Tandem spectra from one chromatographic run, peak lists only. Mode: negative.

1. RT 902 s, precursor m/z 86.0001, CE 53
high [over 30%] | 68.713 71.217

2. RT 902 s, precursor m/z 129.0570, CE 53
high [over 30%] | 84.944 91.990
mid [10 to 30%] | 57.945

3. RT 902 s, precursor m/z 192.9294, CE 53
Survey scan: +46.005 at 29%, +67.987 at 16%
high [over 30%] | 56.031 90.073 90.934 91.991 133.915

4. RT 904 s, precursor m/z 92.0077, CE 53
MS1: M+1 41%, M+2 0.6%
high [over 30%] | 52.332 57.256

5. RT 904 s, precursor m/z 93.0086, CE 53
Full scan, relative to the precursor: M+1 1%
high [over 30%] | 50.372 64.007 76.882 78.765 82.242 85.647

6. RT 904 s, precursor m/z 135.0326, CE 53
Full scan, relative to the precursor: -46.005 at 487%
high [over 30%] | 65.015 89.025 92.026 135.033
mid [10 to 30%] | 64.075

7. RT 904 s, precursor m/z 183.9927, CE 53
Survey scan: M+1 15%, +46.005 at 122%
high [over 30%] | 68.996 69.999
mid [10 to 30%] | 91.991 113.990
low [up to 10%] | 54.082 57.976

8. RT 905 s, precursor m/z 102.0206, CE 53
high [over 30%] | 61.988 69.125

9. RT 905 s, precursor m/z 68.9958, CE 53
high [over 30%] | 63.818 64.128

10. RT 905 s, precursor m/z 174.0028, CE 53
high [over 30%] | 61.988
mid [10 to 30%] | 91.992
low [up to 10%] | 54.987 80.963 92.084 96.879 98.102 133.980

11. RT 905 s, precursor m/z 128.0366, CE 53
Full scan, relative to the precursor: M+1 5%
high [over 30%] | 84.944
mid [10 to 30%] | 50.067 71.050 103.889

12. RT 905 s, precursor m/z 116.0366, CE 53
high [over 30%] | 56.749 61.605 100.134

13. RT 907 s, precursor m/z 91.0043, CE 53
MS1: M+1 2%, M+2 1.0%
high [over 30%] | 56.131 70.896 75.299 76.732

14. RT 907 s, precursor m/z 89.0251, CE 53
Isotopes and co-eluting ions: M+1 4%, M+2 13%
high [over 30%] | 89.025
low [up to 10%] | 50.577

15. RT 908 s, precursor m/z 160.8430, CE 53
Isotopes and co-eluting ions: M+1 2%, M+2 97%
high [over 30%] | 160.843
low [up to 10%] | 54.408 57.757 91.993

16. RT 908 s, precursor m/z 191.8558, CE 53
high [over 30%] | 61.988 145.864 163.874
mid [10 to 30%] | 91.991

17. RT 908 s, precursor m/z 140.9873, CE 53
high [over 30%] | 54.229 67.095 81.513 88.472 91.991 101.183 132.736

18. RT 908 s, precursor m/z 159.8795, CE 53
high [over 30%] | 61.988 141.870
mid [10 to 30%] | 51.614 52.393 56.137 70.206 71.792 103.705 159.881

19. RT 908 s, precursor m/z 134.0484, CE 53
high [over 30%] | 107.038 134.049
mid [10 to 30%] | 56.933 60.905 80.981 87.109 91.993

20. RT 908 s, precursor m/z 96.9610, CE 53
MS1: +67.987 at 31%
high [over 30%] | 79.958 96.961
mid [10 to 30%] | 78.960
low [up to 10%] | 74.073 79.011 91.991

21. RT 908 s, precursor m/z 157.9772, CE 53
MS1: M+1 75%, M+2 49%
high [over 30%] | 61.988
low [up to 10%] | 58.401 63.080 72.238 82.138 95.953 133.533 144.194

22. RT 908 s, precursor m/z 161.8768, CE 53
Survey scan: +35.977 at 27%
high [over 30%] | 61.988 91.990 137.861 143.866 147.067 161.877

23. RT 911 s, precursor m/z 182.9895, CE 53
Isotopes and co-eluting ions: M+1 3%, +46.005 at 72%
high [over 30%] | 68.996
mid [10 to 30%] | 112.987

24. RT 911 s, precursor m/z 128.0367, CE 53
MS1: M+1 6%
high [over 30%] | 128.037
mid [10 to 30%] | 91.991
low [up to 10%] | 53.442 56.117 59.160 61.871 72.726 116.030

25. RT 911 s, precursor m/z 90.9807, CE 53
high [over 30%] | 51.113 65.027 67.242

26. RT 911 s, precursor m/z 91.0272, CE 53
high [over 30%] | 73.005 81.762 83.745

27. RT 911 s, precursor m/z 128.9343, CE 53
high [over 30%] | 58.787 84.944 107.989 110.401 113.296 117.365 118.000

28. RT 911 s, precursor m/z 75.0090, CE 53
high [over 30%] | 75.009
mid [10 to 30%] | 59.211 60.809

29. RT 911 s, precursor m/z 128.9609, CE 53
high [over 30%] | 84.944 91.990
mid [10 to 30%] | 50.162 53.728 54.125 54.994 55.608 65.241 89.715 91.678

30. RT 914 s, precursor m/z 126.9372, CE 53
high [over 30%] | 82.947 91.993
mid [10 to 30%] | 120.121

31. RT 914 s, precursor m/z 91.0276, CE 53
high [over 30%] | 50.065 53.516 62.401 74.385 83.015 83.815

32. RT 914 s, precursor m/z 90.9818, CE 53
high [over 30%] | 52.314 55.503 62.498 64.876 64.936 85.335 85.360

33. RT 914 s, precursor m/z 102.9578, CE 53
high [over 30%] | 64.719 73.140 101.387

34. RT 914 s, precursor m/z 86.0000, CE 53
high [over 30%] | 86.000
mid [10 to 30%] | 51.786 60.328 62.611 62.786 81.594

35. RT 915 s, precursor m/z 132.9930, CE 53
high [over 30%] | 68.996 91.991
mid [10 to 30%] | 50.566 68.406 108.275

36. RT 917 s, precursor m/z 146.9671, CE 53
high [over 30%] | 61.988

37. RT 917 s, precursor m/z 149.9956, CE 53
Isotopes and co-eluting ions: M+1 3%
high [over 30%] | 50.297 59.122 61.531 146.849 149.996

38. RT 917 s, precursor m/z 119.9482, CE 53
high [over 30%] | 61.988
low [up to 10%] | 53.309 55.734 56.415 57.524 59.937 62.286 63.535 67.903 100.428

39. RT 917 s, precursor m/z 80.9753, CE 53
high [over 30%] | 57.426 60.775 65.752 67.371

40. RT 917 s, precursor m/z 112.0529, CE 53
high [over 30%] | 91.992 112.053
mid [10 to 30%] | 58.419 60.705 66.842 66.852 96.558

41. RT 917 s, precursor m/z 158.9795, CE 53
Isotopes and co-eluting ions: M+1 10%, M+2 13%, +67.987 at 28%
high [over 30%] | 91.990 102.990 130.986 157.131

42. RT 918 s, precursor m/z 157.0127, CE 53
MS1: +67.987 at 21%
high [over 30%] | 83.868 89.025 90.056 91.993

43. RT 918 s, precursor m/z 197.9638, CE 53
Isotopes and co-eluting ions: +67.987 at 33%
high [over 30%] | 61.988
mid [10 to 30%] | 91.989
low [up to 10%] | 53.300 75.150 90.382 91.994 155.771 195.563

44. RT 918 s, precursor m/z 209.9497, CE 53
high [over 30%] | 61.988
mid [10 to 30%] | 70.081 91.993 108.091 167.160

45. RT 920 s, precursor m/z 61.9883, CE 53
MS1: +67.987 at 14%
high [over 30%] | 61.988

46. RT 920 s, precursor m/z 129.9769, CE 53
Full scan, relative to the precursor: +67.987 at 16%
high [over 30%] | 61.988

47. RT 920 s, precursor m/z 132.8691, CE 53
high [over 30%] | 68.996 132.869
mid [10 to 30%] | 112.987 131.023
low [up to 10%] | 51.040 60.932

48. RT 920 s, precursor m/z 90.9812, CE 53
high [over 30%] | 52.676 55.054 78.258 86.694

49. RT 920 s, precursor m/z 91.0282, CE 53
high [over 30%] | 52.200 56.462 60.775

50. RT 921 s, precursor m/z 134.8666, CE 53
high [over 30%] | 92.026 134.867
mid [10 to 30%] | 65.015 85.904 89.025 91.992 93.873 126.011
low [up to 10%] | 55.025

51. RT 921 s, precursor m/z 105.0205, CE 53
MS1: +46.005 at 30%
high [over 30%] | 59.014
mid [10 to 30%] | 69.909 91.992 95.881

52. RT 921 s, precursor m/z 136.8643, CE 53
high [over 30%] | 91.991 136.864
mid [10 to 30%] | 63.039 83.095

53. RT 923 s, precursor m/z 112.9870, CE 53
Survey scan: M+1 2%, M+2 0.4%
high [over 30%] | 68.996

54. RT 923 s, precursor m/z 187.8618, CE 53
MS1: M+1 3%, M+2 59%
high [over 30%] | 61.988 141.869 159.880
low [up to 10%] | 187.862

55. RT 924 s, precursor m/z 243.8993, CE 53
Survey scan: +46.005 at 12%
high [over 30%] | 61.988
mid [10 to 30%] | 91.991
low [up to 10%] | 52.132 65.222 73.725 88.375 106.659 220.296

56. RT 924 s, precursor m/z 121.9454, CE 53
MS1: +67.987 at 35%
high [over 30%] | 61.988
mid [10 to 30%] | 51.922 91.991 94.031 111.896

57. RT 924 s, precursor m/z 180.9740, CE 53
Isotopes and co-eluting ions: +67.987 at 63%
high [over 30%] | 53.083 85.988 91.992 92.921 109.861 163.135

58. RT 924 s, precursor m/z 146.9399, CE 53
high [over 30%] | 61.988

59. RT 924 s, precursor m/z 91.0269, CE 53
high [over 30%] | 51.185 69.957 78.134

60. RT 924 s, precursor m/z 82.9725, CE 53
high [over 30%] | 57.284 60.691 65.895 74.787 80.460

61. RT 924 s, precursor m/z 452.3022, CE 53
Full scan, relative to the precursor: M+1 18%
high [over 30%] | 91.991
mid [10 to 30%] | 86.049 210.881 232.738 258.745

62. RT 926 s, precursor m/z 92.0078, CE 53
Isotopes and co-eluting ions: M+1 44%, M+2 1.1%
high [over 30%] | 53.342 66.577 75.399

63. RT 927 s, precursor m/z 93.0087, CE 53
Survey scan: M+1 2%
high [over 30%] | 54.366 54.426 58.045 58.186 59.860 62.449 71.027 78.593 93.010

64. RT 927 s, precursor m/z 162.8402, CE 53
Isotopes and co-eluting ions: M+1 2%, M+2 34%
high [over 30%] | 162.841
mid [10 to 30%] | 61.989 91.992
low [up to 10%] | 51.051 64.001 110.864

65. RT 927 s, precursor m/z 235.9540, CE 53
high [over 30%] | 61.988
low [up to 10%] | 51.105 55.404 59.924 90.398 91.992 163.679 209.394 210.687

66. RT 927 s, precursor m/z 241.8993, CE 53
high [over 30%] | 103.922
mid [10 to 30%] | 61.988
low [up to 10%] | 64.047 80.952 91.991 149.915

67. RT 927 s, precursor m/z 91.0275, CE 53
high [over 30%] | 55.780 69.469 77.718 78.568 87.626

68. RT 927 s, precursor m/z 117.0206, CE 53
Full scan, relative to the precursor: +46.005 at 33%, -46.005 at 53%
high [over 30%] | 73.030 82.117 99.927
mid [10 to 30%] | 53.009 80.078

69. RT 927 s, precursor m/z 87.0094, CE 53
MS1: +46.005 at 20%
high [over 30%] | 53.218 60.009 76.740 84.938

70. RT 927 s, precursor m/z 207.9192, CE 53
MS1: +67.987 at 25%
high [over 30%] | 61.988 91.992
mid [10 to 30%] | 57.303 61.489 66.935 111.341 154.673 158.714

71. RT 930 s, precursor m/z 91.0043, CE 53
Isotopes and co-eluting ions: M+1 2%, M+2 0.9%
high [over 30%] | 62.702 75.744 78.935 80.739 85.852

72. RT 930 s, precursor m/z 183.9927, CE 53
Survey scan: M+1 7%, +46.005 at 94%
high [over 30%] | 68.996 69.999
mid [10 to 30%] | 57.976 91.991 113.991

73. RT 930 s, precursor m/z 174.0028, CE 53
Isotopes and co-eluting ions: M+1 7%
high [over 30%] | 61.988
mid [10 to 30%] | 128.037 159.610
low [up to 10%] | 56.313 57.000 57.503 61.519 67.160 84.169 151.318 154.550

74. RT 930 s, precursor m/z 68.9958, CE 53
high [over 30%] | 53.967 55.662

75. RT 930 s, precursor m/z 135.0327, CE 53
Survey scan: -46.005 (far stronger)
high [over 30%] | 65.015 89.025 91.989 91.994 92.026 135.033
mid [10 to 30%] | 51.038

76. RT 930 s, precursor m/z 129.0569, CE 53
high [over 30%] | 84.944
mid [10 to 30%] | 89.009 91.028 96.912 106.125

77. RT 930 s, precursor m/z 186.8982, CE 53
high [over 30%] | 61.988 122.896
mid [10 to 30%] | 58.903 74.907 91.992 151.122 186.897

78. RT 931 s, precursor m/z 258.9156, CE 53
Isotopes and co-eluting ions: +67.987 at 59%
high [over 30%] | 63.989 91.992 96.987 165.168 184.041

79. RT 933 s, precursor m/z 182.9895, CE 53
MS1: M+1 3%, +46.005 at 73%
high [over 30%] | 68.996
mid [10 to 30%] | 112.987

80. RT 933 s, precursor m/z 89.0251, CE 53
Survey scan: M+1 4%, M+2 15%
high [over 30%] | 89.025
low [up to 10%] | 57.804 65.549 70.224 71.014 75.518 75.534

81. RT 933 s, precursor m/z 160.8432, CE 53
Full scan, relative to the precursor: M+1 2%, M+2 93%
high [over 30%] | 160.843
low [up to 10%] | 50.685 76.395 81.308 85.914 91.991

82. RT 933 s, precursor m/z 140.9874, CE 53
high [over 30%] | 50.933 59.049 65.929 70.907 91.991

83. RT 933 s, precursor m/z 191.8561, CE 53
high [over 30%] | 61.988 145.864 163.874
mid [10 to 30%] | 91.990 163.861

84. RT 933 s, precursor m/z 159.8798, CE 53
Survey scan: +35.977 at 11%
high [over 30%] | 61.988 141.870 159.880
mid [10 to 30%] | 55.990 61.933

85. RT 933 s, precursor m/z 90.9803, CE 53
high [over 30%] | 58.370 58.805 59.175 62.036 77.366 78.424

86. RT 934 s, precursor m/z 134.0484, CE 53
high [over 30%] | 53.951 91.991 92.175 93.432 134.049
mid [10 to 30%] | 57.589

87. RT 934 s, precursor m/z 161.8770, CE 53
high [over 30%] | 87.910 109.784 125.610 143.866 161.877

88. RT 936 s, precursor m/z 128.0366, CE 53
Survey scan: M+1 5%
high [over 30%] | 128.037
mid [10 to 30%] | 91.991
low [up to 10%] | 61.009 77.955 115.128

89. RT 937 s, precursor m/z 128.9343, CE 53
high [over 30%] | 84.944
mid [10 to 30%] | 50.852 56.387 56.855 71.873 90.561 116.781

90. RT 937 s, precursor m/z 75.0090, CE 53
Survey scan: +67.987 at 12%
high [over 30%] | 75.009

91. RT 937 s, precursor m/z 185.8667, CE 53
high [over 30%] | 61.988 139.874 157.885
mid [10 to 30%] | 72.097 119.040

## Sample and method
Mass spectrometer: Thermo Q Exactive Orbitrap
Run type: blank
Title: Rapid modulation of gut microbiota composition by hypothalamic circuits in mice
